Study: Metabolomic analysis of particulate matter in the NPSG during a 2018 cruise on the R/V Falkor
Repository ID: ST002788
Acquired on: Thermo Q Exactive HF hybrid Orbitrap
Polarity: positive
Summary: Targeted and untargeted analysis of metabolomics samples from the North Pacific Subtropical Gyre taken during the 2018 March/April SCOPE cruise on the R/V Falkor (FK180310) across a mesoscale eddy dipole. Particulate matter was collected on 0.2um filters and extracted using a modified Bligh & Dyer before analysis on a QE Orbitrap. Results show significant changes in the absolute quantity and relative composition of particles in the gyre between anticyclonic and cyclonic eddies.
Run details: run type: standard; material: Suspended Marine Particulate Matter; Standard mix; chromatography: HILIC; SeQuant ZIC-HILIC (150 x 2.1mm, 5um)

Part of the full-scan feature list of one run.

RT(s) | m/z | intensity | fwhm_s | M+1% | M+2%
300 | 315.300 | 5.6e4 | 12 | - | -
303 | 163.098 | 5.3e4 | 13 | - | -
303 | 139.098 | 4.9e4 | 13 | - | -
303 | 236.149 | 4.7e4 | 11 | - | -
304 | 185.165 | 5.5e4 | 17 | - | -
304 | 354.212 | 5.2e4 | 11 | - | -
304 | 105.045 | 5.1e4 | 9 | - | -
305 | 121.084 | 7.7e4 | 20 | - | -
305 | 317.160 | 5.8e4 | 117 | - | -
305 | 234.077 | 5.7e4 | 15 | - | -
305 | 101.026 | 4.4e4 | 9 | - | -
305 | 106.066 | 3.9e4 | 6 | - | -
306 | 205.122 | 4.8e4 | 14 | - | -
306 | 100.087 | 4.6e4 | 9 | - | -
306 | 195.088 | 4.3e4 | 4 | - | -
307 | 237.987 | 4.8e4 | 17 | - | -
307 | 220.154 | 4.6e4 | 10 | - | -
307 | 142.054 | 5.3e4 | 43 | - | -
307 | 244.118 | 5.2e4 | 8 | - | -
308 | 192.123 | 1.7e5 | 25 | - | -
308 | 196.133 | 7.5e4 | 77 | - | -
308 | 189.113 | 5.3e4 | 9 | - | -
308 | 338.181 | 5.1e4 | 21 | - | -
308 | 228.232 | 4.5e4 | 12 | - | -
308 | 286.165 | 4.0e4 | 5 | - | -
310 | 167.154 | 5.1e4 | 42 | - | -
311 | 103.055 | 1.1e5 | 22 | - | -
311 | 128.131 | 7.4e4 | 16 | - | -
311 | 150.027 | 5.8e4 | 25 | - | -
311 | 240.123 | 5.1e4 | 15 | - | -
311 | 90.055 | 4.3e4 | 18 | - | -
312 | 199.181 | 9.5e4 | 44 | - | -
312 | 167.089 | 9.0e4 | 23 | - | -
312 | 216.123 | 5.9e4 | 21 | - | -
312 | 110.105 | 5.4e4 | 11 | - | -
312 | 153.102 | 4.8e4 | 5 | - | -
312 | 325.164 | 4.4e4 | 10 | - | -
313 | 186.113 | 2.3e5 | 39 | - | -
313 | 103.087 | 6.5e4 | 40 | - | -
313 | 224.128 | 6.1e4 | 67 | - | -
313 | 138.103 | 5.8e4 | 13 | - | -
313 | 272.149 | 5.6e4 | 41 | - | -
313 | 126.103 | 5.4e4 | 9 | - | -
313 | 450.140 | 5.3e4 | 29 | - | -
314 | 174.137 | 1.1e5 | 21 | - | -
314 | 184.105 | 7.2e4 | 211 | - | -
314 | 329.196 | 4.9e4 | 16 | - | -
314 | 193.134 | 4.4e4 | 15 | - | -
315 | 130.967 | 4.7e4 | 10 | - | -
317 | 151.098 | 5.8e4 | 32 | - | -
317 | 155.982 | 5.5e4 | 16 | - | -
317 | 230.175 | 4.9e4 | 9 | - | -
317 | 237.185 | 4.8e4 | 9 | - | -
317 | 231.159 | 4.5e4 | 7 | - | -
317 | 159.028 | 6.6e4 | 16 | - | -
317 | 434.238 | 5.4e4 | 8 | - | -
317 | 227.091 | 5.3e4 | 15 | - | -
317 | 222.170 | 4.5e4 | 20 | - | -
318 | 390.249 | 4.2e4 | 8 | - | -
319 | 198.099 | 7.5e4 | 16 | - | -
319 | 126.103 | 4.5e4 | 4 | - | -
320 | 188.092 | 1.0e5 | 29 | - | -
320 | 138.049 | 9.2e4 | 23 | - | -
320 | 106.066 | 5.3e4 | 12 | - | -
320 | 304.212 | 5.1e4 | 13 | - | -
321 | 84.056 | 9.3e4 | 46 | - | -
321 | 346.186 | 4.9e4 | 18 | - | -
322 | 108.081 | 5.6e4 | 28 | - | -
323 | 126.091 | 5.4e4 | 30 | - | -
324 | 287.149 | 8.3e4 | 254 | - | -
324 | 418.243 | 7.0e4 | 106 | - | -
324 | 338.181 | 5.7e4 | 8 | - | -
324 | 316.212 | 5.3e4 | 11 | - | -
325 | 292.014 | 2.5e5 | 441 | - | -
325 | 279.159 | 7.5e4 | 71 | - | -
325 | 271.116 | 6.8e4 | 96 | - | -
325 | 289.164 | 6.7e4 | 41 | - | -
325 | 153.102 | 6.5e4 | 15 | - | -
325 | 228.159 | 6.2e4 | 43 | - | -
325 | 225.123 | 6.2e4 | 60 | - | -
325 | 157.170 | 5.7e4 | 18 | - | -
325 | 381.230 | 5.2e4 | 9 | - | -
325 | 105.066 | 5.1e4 | 7 | - | -
325 | 234.077 | 4.8e4 | 10 | - | -
326 | 212.140 | 2.3e5 | 26 | - | -
326 | 95.024 | 1.3e5 | 421 | - | -
326 | 352.233 | 5.7e4 | 22 | - | -
326 | 450.270 | 5.4e4 | 48 | - | -
326 | 244.118 | 5.3e4 | 16 | - | -
326 | 214.144 | 5.2e4 | 71 | - | -
326 | 193.134 | 5.0e4 | 8 | - | -
327 | 113.054 | 1.4e5 | 18 | - | -
327 | 350.181 | 1.0e5 | 433 | - | -
327 | 168.150 | 1.0e5 | 26 | - | -
327 | 308.207 | 4.8e4 | 14 | - | -
327 | 140.079 | 4.3e4 | 15 | - | -
327 | 157.122 | 5.3e4 | 7 | - | -
327 | 101.079 | 4.6e4 | 15 | - | -
328 | 105.045 | 5.7e4 | 20 | - | -
328 | 85.029 | 5.1e4 | 9 | - | -
328 | 167.154 | 4.6e4 | 9 | - | -
328 | 297.133 | 4.4e4 | 13 | - | -
329 | 443.020 | 1.9e5 | 15 | - | -
329 | 150.078 | 1.5e5 | 18 | - | -
329 | 84.064 | 9.2e4 | 188 | - | -
329 | 70.066 | 8.4e4 | 33 | - | -
329 | 374.217 | 8.1e4 | 135 | - | -
329 | 198.149 | 6.9e4 | 46 | - | -
329 | 378.249 | 6.1e4 | 20 | - | -
329 | 137.133 | 6.0e4 | 101 | - | -
329 | 434.275 | 5.2e4 | 13 | - | -
329 | 286.165 | 4.8e4 | 11 | - | -
329 | 205.122 | 4.7e4 | 8 | - | -
330 | 159.117 | 5.8e4 | 41 | - | -
330 | 148.087 | 5.2e4 | 37 | - | -
330 | 193.086 | 4.3e4 | 10 | - | -
331 | 445.019 | 9.6e4 | 18 | - | -
331 | 243.207 | 6.5e4 | 132 | - | -
331 | 154.123 | 5.7e4 | 35 | - | -
331 | 142.054 | 4.3e4 | 8 | - | -
333 | 340.072 | 6.4e4 | 16 | - | -
333 | 398.125 | 5.9e4 | 13 | - | -
333 | 354.212 | 5.5e4 | 13 | - | -
333 | 452.249 | 4.6e4 | 6 | - | -
333 | 89.871 | 4.6e4 | 6 | - | -
334 | 91.089 | 2.0e5 | 19 | - | -
334 | 277.199 | 7.7e4 | 247 | - | -
334 | 237.112 | 6.0e4 | 24 | - | -
335 | 92.096 | 1.1e5 | 17 | - | -
335 | 93.041 | 8.2e4 | 553 | - | -
335 | 269.011 | 5.8e4 | 28 | - | -
336 | 201.018 | 7.9e4 | 23 | - | -
336 | 438.270 | 6.8e4 | 62 | - | -
336 | 294.191 | 6.8e4 | 87 | - | -
336 | 259.154 | 5.7e4 | 17 | - | -
336 | 394.207 | 5.4e4 | 28 | - | -
336 | 362.181 | 5.1e4 | 21 | - | -
336 | 420.223 | 4.1e4 | 4 | - | -
338 | 91.098 | 1.1e5 | 17 | - | -
338 | 90.137 | 8.0e4 | 16 | - | -
338 | 183.113 | 5.2e4 | 12 | - | -
339 | 207.018 | 6.3e4 | 26 | - | -
342 | 124.038 | 4.9e4 | 5 | - | -
342 | 125.091 | 4.5e4 | 5 | - | -
343 | 161.133 | 5.4e4 | 16 | - | -
343 | 335.189 | 5.3e4 | 12 | - | -
344 | 410.239 | 9.2e4 | 238 | - | -
344 | 162.076 | 7.1e4 | 27 | - | -
344 | 106.066 | 5.1e4 | 17 | - | -
344 | 159.117 | 5.1e4 | 36 | - | -
345 | 126.103 | 9.8e4 | 20 | - | -
345 | 128.082 | 9.8e4 | 87 | - | -
345 | 151.098 | 8.3e4 | 17 | - | -
345 | 357.191 | 6.6e4 | 42 | - | -
345 | 329.158 | 6.3e4 | 94 | - | -
345 | 378.249 | 6.1e4 | 15 | - | -
345 | 163.098 | 6.0e4 | 68 | - | -
345 | 195.088 | 5.9e4 | 8 | - | -
345 | 138.099 | 5.4e4 | 27 | - | -
345 | 105.045 | 5.0e4 | 14 | - | -
345 | 148.087 | 4.9e4 | 6 | - | -
345 | 404.228 | 4.9e4 | 16 | - | -
345 | 308.207 | 4.9e4 | 15 | - | -
345 | 96.045 | 4.8e4 | 8 | - | -
345 | 110.105 | 4.7e4 | 6 | - | -
345 | 448.254 | 4.5e4 | 7 | - | -
346 | 218.103 | 6.2e4 | 90 | - | -
346 | 196.108 | 6.2e4 | 24 | - | -
346 | 192.102 | 6.1e4 | 97 | - | -
346 | 96.089 | 5.9e4 | 139 | - | -
346 | 135.067 | 5.9e4 | 56 | - | -
346 | 216.123 | 5.9e4 | 55 | - | -
346 | 237.112 | 5.9e4 | 17 | - | -
346 | 271.190 | 5.6e4 | 24 | - | -
346 | 227.091 | 5.4e4 | 17 | - | -
346 | 289.165 | 5.1e4 | 16 | - | -
346 | 123.965 | 4.9e4 | 6 | - | -
347 | 139.988 | 5.9e4 | 27 | - | -
347 | 126.091 | 5.4e4 | 9 | - | -
347 | 450.270 | 5.3e4 | 7 | - | -
347 | 281.138 | 5.3e4 | 7 | - | -
347 | 390.249 | 5.2e4 | 12 | - | -
348 | 108.081 | 5.7e4 | 34 | - | -
348 | 236.149 | 4.9e4 | 6 | - | -
349 | 245.051 | 5.2e4 | 18 | - | -
350 | 193.134 | 5.6e4 | 13 | - | -
350 | 157.170 | 5.3e4 | 10 | - | -
350 | 116.119 | 4.9e4 | 9 | - | -
350 | 97.102 | 4.0e4 | 5 | - | -
351 | 232.191 | 6.2e4 | 65 | - | -
351 | 85.029 | 5.0e4 | 5 | - | -
351 | 183.160 | 4.4e4 | 5 | - | -
351 | 77.080 | 7.0e4 | 19 | - | -
351 | 103.087 | 5.1e4 | 6 | - | -
352 | 73.065 | 6.4e4 | 47 | - | -
352 | 123.965 | 4.8e4 | 6 | - | -
352 | 130.967 | 4.8e4 | 7 | - | -
353 | 142.054 | 5.2e4 | 11 | - | -
355 | 444.867 | 6.1e4 | 10 | - | -
356 | 70.066 | 7.0e4 | 36 | - | -
356 | 244.118 | 6.7e4 | 17 | - | -
356 | 288.144 | 5.3e4 | 10 | - | -
356 | 110.105 | 5.1e4 | 7 | - | -
356 | 367.029 | 5.0e4 | 7 | - | -
356 | 392.288 | 4.7e4 | 12 | - | -
356 | 234.185 | 4.5e4 | 6 | - | -
357 | 96.045 | 4.9e4 | 5 | - | -
357 | 212.074 | 4.8e4 | 5 | - | -
358 | 228.092 | 7.7e4 | 10 | - | -
358 | 225.123 | 6.1e4 | 15 | - | -
358 | 99.025 | 4.6e4 | 8 | - | -
358 | 167.154 | 4.6e4 | 13 | - | -
359 | 338.181 | 6.0e4 | 5 | - | -
359 | 139.030 | 5.8e4 | 5 | - | -
359 | 271.117 | 5.7e4 | 35 | - | -
360 | 140.107 | 5.4e4 | 6 | - | -
361 | 116.052 | 2.2e5 | 17 | - | -
361 | 81.045 | 1.4e5 | 540 | - | -
361 | 233.089 | 8.7e4 | 13 | - | -
361 | 84.045 | 7.8e4 | 62 | - | -
361 | 420.223 | 5.0e4 | 5 | - | -
361 | 198.149 | 5.5e4 | 33 | - | -
361 | 161.133 | 4.9e4 | 5 | - | -
361 | 236.124 | 4.9e4 | 5 | - | -
362 | 103.087 | 6.2e4 | 11 | - | -
362 | 304.212 | 4.9e4 | 15 | - | -
363 | 335.189 | 5.1e4 | 18 | - | -
364 | 382.082 | 7.9e4 | 22 | - | -
364 | 275.149 | 6.7e4 | 104 | - | -
364 | 142.123 | 5.3e4 | 25 | - | -
365 | 213.160 | 6.8e4 | 115 | - | -
365 | 139.988 | 6.2e4 | 12 | - | -
366 | 83.086 | 6.0e4 | 101 | - | -
366 | 308.207 | 6.0e4 | 6 | - | -
366 | 183.113 | 5.7e4 | 20 | - | -
366 | 226.107 | 5.6e4 | 13 | - | -
366 | 125.090 | 5.1e4 | 16 | - | -
366 | 262.129 | 5.0e4 | 5 | - | -
366 | 362.181 | 4.7e4 | 11 | - | -
366 | 193.134 | 4.3e4 | 14 | - | -
366 | 281.138 | 4.3e4 | 7 | - | -
367 | 243.207 | 7.6e4 | 42 | - | -
367 | 136.087 | 6.9e4 | 31 | - | -
367 | 198.113 | 6.5e4 | 55 | - | -
367 | 143.107 | 6.2e4 | 93 | - | -
367 | 444.867 | 5.5e4 | 5 | - | -
367 | 157.122 | 5.0e4 | 9 | - | -
367 | 121.958 | 4.6e4 | 20 | - | -
368 | 189.123 | 2.2e5 | 20 | - | -
368 | 169.134 | 1.1e5 | 418 | - | -
368 | 187.144 | 7.5e4 | 150 | - | -
368 | 295.190 | 6.5e4 | 106 | - | -
368 | 228.159 | 5.3e4 | 13 | - | -
368 | 299.185 | 5.1e4 | 22 | - | -
368 | 150.027 | 4.5e4 | 5 | - | -
369 | 313.164 | 8.6e4 | 257 | - | -
370 | 434.238 | 5.8e4 | 7 | - | -
370 | 107.049 | 5.3e4 | 20 | - | -
371 | 196.133 | 7.2e4 | 35 | - | -
371 | 237.112 | 5.8e4 | 16 | - | -
371 | 97.040 | 5.2e4 | 10 | - | -
371 | 153.102 | 5.1e4 | 25 | - | -
372 | 114.055 | 7.8e4 | 53 | - | -
372 | 106.065 | 6.8e4 | 30 | - | -
372 | 278.211 | 6.5e4 | 190 | - | -
372 | 329.196 | 5.5e4 | 18 | - | -
373 | 331.175 | 7.1e4 | 181 | - | -
373 | 173.117 | 6.4e4 | 149 | - | -
373 | 136.076 | 6.1e4 | 38 | - | -
373 | 354.212 | 6.1e4 | 31 | - | -
373 | 225.123 | 4.8e4 | 10 | - | -
373 | 325.164 | 4.2e4 | 8 | - | -
375 | 119.086 | 1.8e5 | 19 | - | -
375 | 182.118 | 7.6e4 | 41 | - | -
375 | 227.091 | 5.6e4 | 26 | - | -
375 | 151.098 | 5.2e4 | 8 | - | -
375 | 140.079 | 4.6e4 | 9 | - | -
376 | 289.165 | 5.2e4 | 8 | - | -
377 | 94.546 | 2.3e5 | 11 | - | -
377 | 210.160 | 1.1e5 | 315 | - | -
377 | 222.149 | 6.8e4 | 69 | - | -
377 | 337.205 | 6.3e4 | 35 | - | -
377 | 184.097 | 5.2e4 | 14 | - | -
377 | 145.086 | 4.8e4 | 10 | - | -
377 | 138.099 | 4.7e4 | 4 | - | -
378 | 247.167 | 9.3e4 | 300 | - | -
378 | 140.107 | 6.6e4 | 10 | - | -
378 | 199.181 | 6.5e4 | 32 | - | -
379 | 160.133 | 1.3e5 | 19 | - | -
379 | 271.190 | 5.3e4 | 7 | - | -
379 | 394.207 | 4.7e4 | 5 | - | -
380 | 210.088 | 5.9e4 | 9 | - | -
380 | 148.087 | 5.4e4 | 12 | - | -
381 | 84.056 | 7.2e4 | 112 | - | -
382 | 292.139 | 8.6e4 | 199 | - | -
382 | 376.196 | 7.7e4 | 162 | - | -
382 | 335.189 | 6.9e4 | 8 | - | -
382 | 180.044 | 5.7e4 | 8 | - | -
383 | 290.160 | 2.5e5 | 496 | - | -
383 | 117.992 | 1.1e5 | 19 | - | -
383 | 418.243 | 8.9e4 | 52 | - | -
383 | 207.102 | 8.7e4 | 289 | - | -
383 | 151.123 | 8.5e4 | 419 | - | -
383 | 290.269 | 8.2e4 | 403 | - | -
383 | 149.082 | 8.1e4 | 158 | - | -
383 | 96.081 | 8.0e4 | 294 | - | -
383 | 142.069 | 7.8e4 | 14 | - | -
383 | 259.118 | 7.5e4 | 250 | - | -
383 | 259.154 | 7.3e4 | 9 | - | -
383 | 101.080 | 6.7e4 | 13 | - | -
383 | 240.123 | 6.7e4 | 13 | - | -
383 | 378.248 | 6.6e4 | 24 | - | -
383 | 183.113 | 6.0e4 | 18 | - | -
383 | 142.123 | 5.7e4 | 15 | - | -
383 | 121.958 | 5.7e4 | 65 | - | -
383 | 273.170 | 5.3e4 | 8 | - | -
384 | 285.170 | 1.2e5 | 385 | - | -
384 | 118.181 | 8.8e4 | 17 | - | -
384 | 396.037 | 8.1e4 | 334 | - | -
384 | 135.067 | 7.4e4 | 5 | - | -
384 | 360.201 | 7.2e4 | 137 | - | -
384 | 332.170 | 6.8e4 | 163 | - | -
384 | 221.117 | 6.5e4 | 144 | - | -
384 | 357.191 | 6.4e4 | 23 | - | -
384 | 346.186 | 5.7e4 | 19 | - | -
384 | 404.228 | 5.6e4 | 13 | - | -
384 | 448.254 | 4.4e4 | 10 | - | -
385 | 123.103 | 1.7e5 | 19 | - | -
385 | 167.093 | 7.2e4 | 61 | - | -
385 | 128.082 | 6.7e4 | 51 | - | -
385 | 354.940 | 6.1e4 | 7 | - | -
386 | 117.756 | 1.7e5 | 17 | - | -
386 | 118.419 | 1.6e5 | 17 | - | -
386 | 302.160 | 1.0e5 | 298 | - | -
386 | 110.105 | 6.1e4 | 24 | - | -
386 | 360.238 | 4.8e4 | 9 | - | -
387 | 268.104 | 2.5e5 | 24 | - | -
387 | 183.076 | 2.1e5 | 16 | - | -
387 | 85.065 | 1.0e5 | 212 | - | -
387 | 126.104 | 9.7e4 | 14 | - | -
387 | 228.131 | 7.7e4 | 151 | - | -
387 | 167.143 | 6.6e4 | 35 | - | -
387 | 198.149 | 6.6e4 | 37 | - | -
387 | 129.055 | 6.1e4 | 4 | - | -
387 | 83.086 | 6.0e4 | 28 | - | -
387 | 450.270 | 5.5e4 | 35 | - | -
387 | 274.129 | 5.4e4 | 21 | - | -
387 | 222.170 | 5.0e4 | 8 | - | -
388 | 225.207 | 1.2e5 | 124 | - | -
388 | 444.867 | 9.8e4 | 28 | - | -
388 | 294.154 | 8.8e4 | 260 | - | -
388 | 285.133 | 7.5e4 | 87 | - | -
388 | 142.086 | 7.2e4 | 294 | - | -
388 | 224.128 | 6.7e4 | 75 | - | -
388 | 127.062 | 6.2e4 | 11 | - | -
388 | 438.270 | 5.7e4 | 14 | - | -
388 | 392.287 | 5.6e4 | 16 | - | -
388 | 227.288 | 7.3e4 | 24 | - | -
388 | 272.149 | 7.1e4 | 97 | - | -
388 | 147.080 | 6.7e4 | 118 | - | -
388 | 424.254 | 6.5e4 | 72 | - | -
388 | 406.207 | 5.9e4 | 10 | - | -
388 | 153.102 | 5.8e4 | 8 | - | -
388 | 420.223 | 5.5e4 | 6 | - | -
388 | 282.120 | 5.0e4 | 7 | - | -
388 | 132.066 | 4.9e4 | 18 | - | -
388 | 159.117 | 4.7e4 | 15 | - | -
389 | 118.019 | 2.5e5 | 15 | - | -
389 | 297.170 | 9.1e4 | 421 | - | -
389 | 120.972 | 8.0e4 | 66 | - | -
389 | 340.348 | 7.4e4 | 5 | - | -
389 | 318.155 | 7.3e4 | 180 | - | -
389 | 227.091 | 6.2e4 | 85 | - | -
389 | 327.180 | 6.0e4 | 13 | - | -
389 | 105.066 | 5.7e4 | 54 | - | -
390 | 118.153 | 2.2e5 | 6 | - | -
390 | 117.967 | 7.6e4 | 10 | - | -
390 | 107.049 | 6.8e4 | 5 | - | -
390 | 338.181 | 6.8e4 | 26 | - | -
390 | 136.087 | 5.2e4 | 6 | - | -
391 | 176.139 | 8.9e4 | 21 | - | -
391 | 304.212 | 7.0e4 | 7 | - | -
391 | 325.201 | 6.1e4 | 19 | - | -
391 | 288.144 | 5.9e4 | 16 | - | -
391 | 213.160 | 5.3e4 | 7 | - | -
392 | 108.081 | 6.9e4 | 24 | - | -
392 | 228.159 | 6.7e4 | 25 | - | -
392 | 122.105 | 6.5e4 | 6 | - | -
393 | 258.134 | 1.0e5 | 452 | - | -
393 | 275.149 | 7.5e4 | 40 | - | -
393 | 142.123 | 5.4e4 | 6 | - | -
393 | 317.159 | 5.2e4 | 15 | - | -
394 | 73.065 | 6.9e4 | 37 | - | -
395 | 227.018 | 5.7e4 | 6 | - | -
396 | 87.094 | 1.5e5 | 18 | - | -
396 | 140.079 | 5.2e4 | 21 | - | -
396 | 161.133 | 5.0e4 | 23 | - | -
396 | 153.102 | 5.0e4 | 6 | - | -
396 | 114.066 | 4.9e4 | 6 | - | -
397 | 147.117 | 7.3e4 | 140 | - | -
